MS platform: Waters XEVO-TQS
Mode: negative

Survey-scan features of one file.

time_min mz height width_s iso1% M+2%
8.93 164.978 4.2e6 50 - -
8.93 165.042 3.4e6 63 - -
8.93 165.170 3.0e6 47 - -
8.93 164.529 3.0e6 42 - -
8.93 95.320 2.5e6 18 - -
8.93 132.582 2.2e6 37 - -
8.93 164.465 2.0e6 32 - -
8.93 154.606 1.8e6 105 - -
8.93 165.362 1.6e6 47 - -
8.93 237.065 1.5e6 37 - -
8.93 208.640 1.2e6 55 - -
8.93 137.192 1.2e6 24 - -
8.98 194.876 5.1e6 18 - -
8.98 194.555 2.2e6 45 - -
8.98 208.896 2.2e6 13 - -
8.98 132.518 1.9e6 47 - -
8.98 140.969 1.7e6 21 - -
8.98 172.340 1.3e6 42 - -
8.98 196.540 1.2e6 24 - -
9.02 164.850 5.0e6 32 - -
9.02 120.866 3.6e6 29 - -
9.02 209.024 3.4e6 24 - -
9.02 194.491 3.3e6 24 - -
9.02 196.476 2.2e6 11 - -
9.02 208.704 2.2e6 16 - -
9.02 232.967 2.1e6 34 - -
9.02 194.427 1.8e6 32 - -
9.02 252.813 1.8e6 34 - -
9.02 293.081 1.6e6 26 - -
9.02 292.761 1.4e6 42 - -
9.02 194.363 1.3e6 40 - -
9.02 59.850 1.1e6 24 - -
9.07 172.596 3.9e6 50 - -
9.07 211.137 2.7e6 21 - -
9.07 154.798 2.4e6 79 - -
9.07 232.903 1.8e6 58 - -
9.07 232.391 1.3e6 24 - -
9.07 251.213 1.2e6 26 - -
9.11 172.724 4.1e6 84 - -
9.11 195.260 1.7e6 50 - -
9.11 232.775 1.7e6 26 - -
9.11 293.145 1.6e6 21 - -
9.11 293.273 1.2e6 40 - -
9.11 252.621 1.0e6 13 - -
9.11 258.767 9.7e5 32 - -
9.15 208.576 3.0e6 18 - -
9.15 173.236 2.8e6 61 - -
9.15 154.734 2.0e6 76 - -
9.15 155.246 1.6e6 79 - -
9.15 208.832 1.5e6 55 - -
9.15 210.945 1.3e6 40 - -
9.15 195.324 1.0e6 24 - -
9.20 195.068 3.3e6 42 - -
9.20 195.132 2.5e6 53 - -
9.20 172.404 2.3e6 84 - -
9.20 155.182 2.1e6 66 - -
9.20 232.839 1.9e6 29 - -
9.20 208.960 1.7e6 37 - -
9.20 195.196 1.4e6 42 - -
9.24 154.478 2.3e6 40 - -
9.24 154.542 1.6e6 55 - -
9.24 232.455 1.2e6 21 - -
9.28 173.044 3.9e6 61 - -
9.28 284.118 1.3e6 29 - -
9.28 173.364 1.2e6 34 - -
9.33 154.670 3.5e6 13 - -
9.33 155.054 2.4e6 55 - -
9.33 209.088 1.8e6 34 - -
9.33 311.133 1.0e6 16 - -
9.37 119.329 2.3e6 16 - -
9.37 208.768 2.0e6 42 - -
9.37 232.519 1.7e6 13 - -
9.42 172.916 3.8e6 90 - -
9.42 632.220 1.5e6 21 - -
9.42 256.398 9.7e5 16 - -
9.46 172.980 4.6e6 58 - -
9.46 209.152 1.4e6 34 - -
9.50 324.897 1.1e6 26 - -
9.50 292.569 1.0e6 24 - -
9.55 293.081 2.0e6 18 - -
9.55 632.604 1.6e6 16 - -
9.55 266.897 1.6e6 24 - -
9.55 421.047 1.4e6 42 - -
9.59 267.154 2.1e6 18 - -
9.59 324.769 2.0e6 13 - -
9.59 311.070 1.3e6 42 - -
9.64 248.908 1.9e6 13 - -
9.64 117.345 1.5e6 24 - -
9.64 339.237 1.5e6 29 - -
9.64 196.476 1.3e6 16 - -
9.64 632.668 1.3e6 40 - -
9.64 310.685 1.1e6 24 - -
9.64 59.979 1.1e6 34 - -
9.64 240.842 8.0e5 18 - -
9.68 292.953 2.3e6 21 - -
9.68 232.583 1.8e6 50 - -
9.68 135.591 1.2e6 11 - -
9.68 121.186 1.1e6 26 - -
9.68 227.206 1.0e6 24 - -
9.68 286.999 9.9e5 26 - -
